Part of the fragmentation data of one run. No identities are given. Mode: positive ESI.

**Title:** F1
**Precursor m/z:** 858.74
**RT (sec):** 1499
Mass,Relative intensity
528.3748,7920
529.3842,2998
530.4111,6787
531.4229,1733
546.4456,8252
547.5785,3843
548.4681,10000
549.5385,2625
//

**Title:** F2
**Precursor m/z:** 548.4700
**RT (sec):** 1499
Mass,Relative intensity
152.9782,427
157.1967,555
218.1271,401
223.1478,564
236.1687,10000
237.2343,573
290.2469,421
370.3010,1271
436.2993,550
529.6306,5269
530.3719,8516
531.4413,2830
//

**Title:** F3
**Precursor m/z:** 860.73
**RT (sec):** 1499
Mass,Relative intensity
528.4761,3496
529.4587,4871
530.4625,6606
531.4232,4590
532.5184,1127
546.4291,3748
547.3892,3892
548.4604,10000
549.4370,6934
550.4840,1663
//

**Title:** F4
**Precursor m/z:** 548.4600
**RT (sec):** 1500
Mass,Relative intensity
218.1200,567
236.1266,10000
237.1878,2705
238.1106,477
279.3297,974
290.2055,497
305.2760,609
331.1530,593
370.3019,601
436.4691,439
478.5787,665
529.4562,5190
530.4545,5713
531.4986,5156
//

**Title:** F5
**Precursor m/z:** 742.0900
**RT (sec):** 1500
Mass,Relative intensity
538.1933,10000
539.2686,4885
553.1335,9082
558.1487,466
560.0079,866
579.1882,1174
587.1173,703
588.0972,453
//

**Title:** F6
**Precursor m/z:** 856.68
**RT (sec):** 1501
Mass,Relative intensity
528.3754,8105
529.4415,1761
546.4429,10000
547.4272,2712
680.4912,401
//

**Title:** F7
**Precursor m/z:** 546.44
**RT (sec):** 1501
Mass,Relative intensity
162.0358,468
180.9428,654
236.1905,10000
237.2081,1270
290.0596,1065
408.4441,410
425.4197,466
468.7887,507
469.3941,448
476.4201,415
528.3907,9570
529.5582,4048
//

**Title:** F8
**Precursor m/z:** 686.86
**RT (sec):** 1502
Mass,Relative intensity
221.1346,714
267.1741,684
309.2596,734
315.1688,724
341.0358,3386
342.0610,3137
343.1041,1864
355.0697,1954
356.0558,1967
357.1013,928
429.0974,7261
430.0782,10000
431.0712,4783
459.4053,887
503.2628,1063
593.4024,620
597.5814,660
641.4786,1055
650.1968,700
667.2950,1617
668.3734,1244
669.3572,2676
//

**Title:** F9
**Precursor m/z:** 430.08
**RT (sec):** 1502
Mass,Relative intensity
341.0275,10000
342.0186,8735
343.0738,2573
358.7557,728
359.7988,1184
//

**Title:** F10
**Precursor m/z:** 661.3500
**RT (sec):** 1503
Mass,Relative intensity
221.0737,850
235.0397,963
247.1624,2114
255.1759,1067
279.0514,964
291.2952,10000
292.2712,1410
299.2981,1351
305.2075,1357
309.0258,1467
317.2788,1635
323.2247,845
335.1346,3418
343.0744,891
353.3060,1289
441.2728,945
447.1899,674
535.3488,3577
549.3104,1279
573.2963,2544
605.7689,1068
617.2648,3306
//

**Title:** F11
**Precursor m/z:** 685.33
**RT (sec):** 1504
Mass,Relative intensity
221.0180,3059
227.2588,2042
265.1448,2620
271.1252,3127
282.9729,715
309.1649,2634
315.1681,6299
353.1829,3179
371.1265,748
397.0967,3054
402.9984,790
415.4209,1921
421.3522,1342
441.2115,1151
459.2477,1246
465.2365,1963
485.1376,1387
503.3818,10000
553.5367,2214
597.4177,3391
641.3528,4575
666.9868,879
//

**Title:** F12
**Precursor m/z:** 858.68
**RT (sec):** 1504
Mass,Relative intensity
528.4628,8325
529.4857,2710
530.4365,6377
531.3986,1453
546.3973,9155
547.4358,3318
548.4543,10000
549.4907,2664
//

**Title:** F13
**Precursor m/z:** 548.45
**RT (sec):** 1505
Mass,Relative intensity
169.1277,1094
203.1099,480
218.9795,439
236.1910,10000
237.0531,529
245.1202,573
290.2194,1113
330.3481,439
345.0151,641
398.3199,774
450.2912,723
462.1315,406
529.4802,3618
530.5594,9580
531.5845,1229
//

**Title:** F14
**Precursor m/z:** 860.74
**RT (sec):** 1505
Mass,Relative intensity
528.4268,5327
529.4310,7407
530.4225,7046
531.4222,6006
532.4955,1589
533.4561,523
546.4266,4976
547.4749,6792
548.5336,10000
549.4739,9463
550.4432,2817
//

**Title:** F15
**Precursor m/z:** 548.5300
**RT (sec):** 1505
Mass,Relative intensity
160.0898,469
162.0135,714
182.9933,763
197.1478,498
200.1041,667
234.0211,420
236.0956,10000
237.1229,5962
290.2004,584
291.3639,909
294.8879,629
303.1320,663
369.1804,858
370.3983,1093
396.2899,493
425.4083,433
468.5400,782
469.7979,418
529.3181,7744
530.4448,5503
531.5300,5513
//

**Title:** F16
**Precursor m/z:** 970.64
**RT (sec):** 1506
Mass,Relative intensity
558.8595,2179
627.2956,6602
629.2070,1847
691.9987,1958
695.4348,6465
697.6633,2202
831.7302,2659
909.6326,2017
912.6347,2396
913.6788,1993
919.5341,2003
924.5849,1886
925.3417,3914
927.5732,2375
929.4810,3118
934.4097,2529
937.5913,3037
950.2386,2798
951.6894,10000
952.9961,7646
957.3273,2490
962.7251,3083
//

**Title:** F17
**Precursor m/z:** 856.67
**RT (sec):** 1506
Mass,Relative intensity
528.4003,7358
529.4959,2489
546.4128,10000
547.4751,2482
//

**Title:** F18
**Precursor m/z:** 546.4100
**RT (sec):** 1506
Mass,Relative intensity
152.0540,463
236.0796,9702
237.0943,418
290.2865,445
370.3648,1437
410.2079,487
436.2172,869
438.3483,485
476.4488,692
528.5405,10000
529.4897,2625
//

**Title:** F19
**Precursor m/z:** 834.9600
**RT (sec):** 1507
Mass,Relative intensity
505.8106,422
506.5789,1047
524.4842,869
528.4055,631
539.2104,2776
540.1863,627
546.3838,1155
547.4685,488
548.4623,592
623.1910,505
716.1920,1130
742.0939,10000
//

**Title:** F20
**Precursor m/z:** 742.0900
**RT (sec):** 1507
Mass,Relative intensity
320.1863,1448
426.0079,1367
469.8123,469
534.2371,1302
538.2335,10000
539.3450,2532
553.1514,3916
556.4203,2155
557.0377,1635
558.0389,1235
560.1038,922
579.2425,1726
623.2681,503
714.3083,934
//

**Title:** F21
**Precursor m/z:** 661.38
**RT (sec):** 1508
Mass,Relative intensity
219.1136,712
221.1280,773
235.1500,1454
247.3099,1632
255.1167,1587
261.2211,742
265.0935,990
291.2188,10000
299.0200,1586
309.1059,1207
317.1753,1583
323.1993,965
335.2513,3289
343.2289,864
403.2645,713
529.3178,749
535.2198,3865
549.3719,886
573.4019,2617
605.4850,2321
606.5248,779
617.4216,1982
//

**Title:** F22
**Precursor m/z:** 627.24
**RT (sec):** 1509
Mass,Relative intensity
509.2689,417
510.2358,701
553.3392,543
554.1901,10000
555.2424,3823
565.1945,729
582.2530,612
583.2903,2820
584.2698,1063
//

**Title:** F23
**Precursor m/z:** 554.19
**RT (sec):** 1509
Mass,Relative intensity
464.2266,582
465.2590,1147
492.2245,1620
493.2215,452
495.1936,773
508.2147,1527
509.2424,4973
510.2253,10000
511.2249,2620
536.1869,1017
539.1472,475
//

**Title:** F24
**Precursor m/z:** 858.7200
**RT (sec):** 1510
Mass,Relative intensity
528.4394,8965
529.4420,3992
530.4413,6387
531.4381,1639
546.4230,7979
547.5129,4900
548.4723,10000
549.4076,2979
//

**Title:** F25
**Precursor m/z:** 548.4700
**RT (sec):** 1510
Mass,Relative intensity
162.0869,615
201.0372,561
218.2567,440
236.1785,10000
237.1206,1338
290.0245,1722
291.1605,889
330.2710,507
336.3887,483
354.4022,462
396.3867,492
410.7476,499
411.3746,527
436.3918,428
529.3925,5854
530.4443,8403
531.5290,3408
//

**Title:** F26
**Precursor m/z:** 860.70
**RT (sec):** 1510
Mass,Relative intensity
427.3231,405
528.4293,6567
529.4164,5845
530.4490,8071
531.5068,5396
532.5168,1008
533.3363,421
546.4709,6030
547.4796,5244
548.3987,10000
549.4451,7485
550.5494,2294
//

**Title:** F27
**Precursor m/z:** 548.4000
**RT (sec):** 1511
Mass,Relative intensity
161.9463,492
169.1817,446
171.1227,819
200.1782,546
201.1225,581
210.9645,780
213.2250,457
219.1456,412
232.0412,527
236.1665,10000
237.1689,2974
290.1416,1278
316.2767,515
317.0319,668
409.2789,404
529.5262,7383
530.5009,8701
531.5738,4539
//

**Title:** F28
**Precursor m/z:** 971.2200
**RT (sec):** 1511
Mass,Relative intensity
628.2400,3992
685.3322,2129
695.7045,2979
697.7120,4673
829.6558,1899
831.1081,1636
856.2120,2524
867.6526,1642
907.3729,1594
909.7271,1871
912.4744,1941
920.4274,1910
923.6534,3118
925.5573,2603
927.4924,2261
939.0056,3511
941.8372,1760
950.9401,1550
951.8260,4148
952.5901,10000
953.5315,4519
954.3225,1620
//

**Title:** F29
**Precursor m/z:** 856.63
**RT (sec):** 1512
Mass,Relative intensity
528.3902,8018
529.3488,2211
546.4058,10000
547.4882,2837
//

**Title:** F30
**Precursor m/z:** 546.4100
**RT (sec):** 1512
Mass,Relative intensity
209.0826,411
234.1499,529
236.1759,8770
237.1262,625
290.0913,445
370.1143,1621
394.3893,593
425.2422,415
468.3277,576
476.3964,412
528.4413,10000
529.4659,2217
//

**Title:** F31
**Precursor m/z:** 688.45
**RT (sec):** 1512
Mass,Relative intensity
503.3356,818
627.2830,10000
628.2276,1615
671.3450,6035
672.4135,454
//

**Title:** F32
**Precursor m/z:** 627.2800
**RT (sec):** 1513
Mass,Relative intensity
510.3506,742
554.1931,10000
555.2354,2389
565.1990,1136
583.2730,3213
584.2343,779
//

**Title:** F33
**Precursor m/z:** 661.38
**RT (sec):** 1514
Mass,Relative intensity
221.0821,724
235.0959,1393
247.2163,1570
261.0598,743
265.2140,1565
279.2214,958
289.1925,1058
291.2832,10000
299.1097,823
309.2175,1230
317.2515,807
323.1179,643
335.1592,3975
343.2904,1046
441.3610,773
529.2921,912
535.2478,2479
549.3708,995
573.3127,1768
605.4872,2227
617.2766,2854
643.3898,820
//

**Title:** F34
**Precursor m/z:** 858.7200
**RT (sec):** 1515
Mass,Relative intensity
425.2225,587
528.3860,8232
529.4047,6719
530.4159,5361
531.4637,953
546.4358,10000
547.4476,7148
548.4523,8770
549.4987,2786
//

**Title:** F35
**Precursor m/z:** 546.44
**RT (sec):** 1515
Mass,Relative intensity
165.1195,417
197.2255,631
200.1378,501
236.1148,10000
237.1549,799
290.2809,998
355.4263,711
368.4177,452
370.3310,1302
411.2037,436
476.3708,519
528.4533,7002
529.4539,4336
//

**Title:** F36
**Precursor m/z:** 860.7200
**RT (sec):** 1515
Mass,Relative intensity
528.4303,5688
529.4743,6299
530.4802,7031
531.4531,4922
532.4734,1333
546.3999,5210
547.4195,6846
548.4678,10000
549.4620,8364
550.5000,1936
//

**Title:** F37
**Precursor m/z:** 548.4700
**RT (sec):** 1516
Mass,Relative intensity
162.1106,753
175.0743,457
201.1786,620
218.2162,625
221.8864,468
236.1298,10000
237.1025,4460
290.1725,1260
291.2332,859
304.3794,419
358.1326,522
369.7143,693
371.2274,435
388.2932,997
398.4684,549
529.4385,7524
530.5605,7632
531.4345,5806
//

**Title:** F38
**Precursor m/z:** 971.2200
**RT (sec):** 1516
Mass,Relative intensity
375.2506,1680
628.4350,3062
641.4180,1567
692.2341,1636
696.4472,3718
697.6727,3772
827.4439,1604
901.4534,1516
909.4104,1473
911.6276,2673
912.4274,3018
914.7177,3096
922.0845,1627
926.8081,1552
932.2080,1812
937.2343,2913
941.4365,3547
951.3960,5112
952.4267,10000
953.3315,9014
956.2729,1691
963.2229,2009
//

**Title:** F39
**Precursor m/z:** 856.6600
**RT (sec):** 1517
Mass,Relative intensity
528.4157,8174
529.4222,1725
546.3973,10000
547.5304,2842
//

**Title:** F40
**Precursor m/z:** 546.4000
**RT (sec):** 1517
Mass,Relative intensity
236.1896,6792
290.0967,1305
436.3870,486
528.4274,10000
529.4404,4236
//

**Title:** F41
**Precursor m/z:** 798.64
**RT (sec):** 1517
Mass,Relative intensity
236.2157,477
470.4353,5435
471.5099,1089
488.4180,10000
489.5175,2466
528.4305,7334
529.5429,1482
546.4330,9878
547.4285,3032
//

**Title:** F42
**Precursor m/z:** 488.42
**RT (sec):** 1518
Mass,Relative intensity
236.2004,10000
237.1375,903
327.3091,2272
367.4235,1008
470.5623,6357
471.5245,2600
//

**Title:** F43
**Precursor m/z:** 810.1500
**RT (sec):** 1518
Mass,Relative intensity
311.2653,685
313.3549,1499
478.4566,1100
480.4133,5566
481.4709,1036
482.4612,2266
496.4525,1552
497.7775,756
498.4507,8433
499.4413,2350
500.4332,4016
501.5321,698
528.4088,7085
529.4868,1846
530.5528,1765
537.2888,1658
539.2339,1589
546.3965,10000
547.4972,3110
548.4965,3982
549.4920,2590
792.0600,775
//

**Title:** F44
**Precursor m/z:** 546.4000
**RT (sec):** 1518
Mass,Relative intensity
169.1819,1035
227.2876,485
236.0944,6553
341.9515,476
438.4032,445
450.4119,477
476.4212,657
528.4005,10000
529.4790,2979
//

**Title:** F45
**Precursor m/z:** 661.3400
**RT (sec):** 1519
Mass,Relative intensity
221.1562,1190
235.0779,1919
247.1997,1285
254.9660,699
265.0945,1893
279.1756,891
291.3004,10000
292.2421,1194
299.1410,828
309.2167,2432
317.2327,861
335.1888,2213
396.9857,569
441.2930,555
466.5601,576
529.2508,589
535.2519,1211
549.1935,535
573.3768,2534
605.4349,3110
606.4307,1238
617.3412,3401
//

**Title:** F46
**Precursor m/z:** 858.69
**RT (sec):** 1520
Mass,Relative intensity
528.4070,7339
529.4232,8657
530.3807,3762
531.5106,1072
546.3957,9380
547.4048,10000
548.4405,7886
549.5025,2068
601.5024,468
//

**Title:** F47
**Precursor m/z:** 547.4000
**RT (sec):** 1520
Mass,Relative intensity
162.1066,405
225.2066,404
236.1930,10000
237.1989,2114
290.2376,660
368.1654,482
370.3070,536
371.2020,518
410.4225,845
422.2462,523
528.5125,5000
529.5424,5693
530.4688,3367
//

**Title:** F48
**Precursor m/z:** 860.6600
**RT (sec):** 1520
Mass,Relative intensity
528.4122,6133
529.4311,4709
530.4344,7695
531.4365,2413
532.5024,740
546.3987,5898
547.4265,5015
548.4481,10000
549.4805,3530
550.4730,1028
858.7140,621
//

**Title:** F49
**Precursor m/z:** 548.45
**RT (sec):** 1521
Mass,Relative intensity
236.1024,10000
237.1577,3389
238.0985,439
290.2882,718
410.3177,423
470.2803,668
529.3835,5229
530.4566,7119
531.4526,2932
//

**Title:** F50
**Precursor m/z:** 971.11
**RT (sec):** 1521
Mass,Relative intensity
627.3970,1613
629.5228,1086
692.3423,966
695.5373,10000
696.5376,2349
831.9090,818
852.6771,806
897.5377,1050
898.6949,1060
908.8414,890
910.7411,1057
911.5961,1558
918.1395,878
923.2005,1282
934.0025,2449
942.6349,886
951.7202,6362
952.4758,8525
953.3819,2952
954.5623,906
956.4182,4517
961.2339,987
//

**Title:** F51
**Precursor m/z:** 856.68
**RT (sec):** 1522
Mass,Relative intensity
528.4036,8262
529.4127,2234
546.3892,10000
547.4240,3096
//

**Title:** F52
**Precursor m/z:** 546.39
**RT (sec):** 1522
Mass,Relative intensity
236.2194,10000
237.2527,1046
357.4157,528
409.8829,413
425.5059,473
469.3453,441
528.3516,7212
529.3571,3118
//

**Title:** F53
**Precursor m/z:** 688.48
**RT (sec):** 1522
Mass,Relative intensity
265.1740,409
301.1520,621
353.2220,408
503.3636,968
627.2347,10000
628.1963,942
671.3317,9292
672.4180,1179
//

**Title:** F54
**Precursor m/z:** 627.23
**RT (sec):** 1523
Mass,Relative intensity
510.3336,484
554.1912,10000
555.1617,1633
565.2227,738
581.1709,533
583.2715,2959
584.2308,617
//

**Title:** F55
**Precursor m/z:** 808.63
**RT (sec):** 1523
Mass,Relative intensity
236.2063,822
377.4515,507
478.4013,1240
479.4883,449
480.4471,5454
481.4699,1304
496.4287,1805
497.7122,1405
498.4445,10000
499.4938,2274
528.3991,7310
529.4962,2269
530.4469,845
546.4245,9858
547.4485,3159
548.4244,1350
549.5771,438
//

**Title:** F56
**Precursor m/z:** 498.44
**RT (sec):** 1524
Mass,Relative intensity
163.1071,410
236.1240,10000
237.0879,1663
278.3152,651
337.7980,403
479.3507,909
480.4083,8247
481.4883,1921
//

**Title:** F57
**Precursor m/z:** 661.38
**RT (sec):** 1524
Mass,Relative intensity
190.9606,690
221.1510,941
235.2065,1390
237.1209,601
247.2695,3613
265.0061,1825
278.8767,889
289.3496,674
291.3045,10000
309.1223,1066
315.3418,1783
317.3102,751
323.2936,638
335.1762,1616
441.3391,613
485.1961,1230
529.2878,673
535.3478,2766
549.5178,1381
573.4532,1829
605.4329,4858
617.2006,1969
//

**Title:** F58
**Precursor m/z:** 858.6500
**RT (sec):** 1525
Mass,Relative intensity
528.4177,8003
529.3989,4863
530.3990,2054
531.4656,497
546.4564,10000
547.4992,5195
548.4753,3350
549.4038,623
//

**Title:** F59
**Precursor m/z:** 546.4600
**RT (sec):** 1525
Mass,Relative intensity
199.1971,470
218.2169,497
236.1469,8960
237.1883,1531
318.3245,426
330.3758,414
370.2947,474
382.2535,510
408.4238,532
410.2245,687
468.5148,646
528.4045,10000
529.4703,3857
//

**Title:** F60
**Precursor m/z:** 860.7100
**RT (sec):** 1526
Mass,Relative intensity
528.4778,6333
529.4928,5850
530.4747,6714
531.4540,3352
532.5836,868
546.4294,5205
547.4343,5776
548.4250,10000
549.3771,5332
550.4968,1240
602.6316,483
//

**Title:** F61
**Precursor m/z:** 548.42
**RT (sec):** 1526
Mass,Relative intensity
236.1810,10000
237.2169,4277
238.1926,723
290.2563,603
291.1794,891
332.2305,619
370.2844,499
386.4420,415
396.4487,699
427.2139,442
436.2435,544
529.4460,6899
530.4294,8506
531.5150,3821
//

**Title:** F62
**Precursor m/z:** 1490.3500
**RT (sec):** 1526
Mass,Relative intensity
627.4010,685
857.8956,2158
858.7166,5596
859.6641,10000
860.7267,9214
861.7516,5688
862.7820,2739
863.6691,1235
1309.3390,1635
1381.1420,786
1406.9398,1305
1409.7886,730
1414.4449,2050
1437.2728,1860
1441.6649,830
1449.2100,1027
1453.5647,823
1455.8921,951
1464.7780,2452
1469.6403,938
1470.7953,1415
1472.0458,695
//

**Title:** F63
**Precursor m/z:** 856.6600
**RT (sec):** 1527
Mass,Relative intensity
528.4034,8022
529.3478,2074
546.4332,10000
547.5221,3142
//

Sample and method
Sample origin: Pelagomonas sp.
Acquired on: LTQ XL
Preparation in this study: Total lipid extracts of phytoplankton cultures analysed by LC-MS on an LTQ XL in positive ion mode.
Strain: CCMP1756
Extract: total lipid extract
Medium: iron-free medium
Method: LTQ XL, positive mode
Dataset: Eukaryotic marine phytoplankton cultures total lipid extracts positive mode
Keywords: intact polar lipids, eukaryotic marine phytoplankton, phytoplankton cultures, lipids
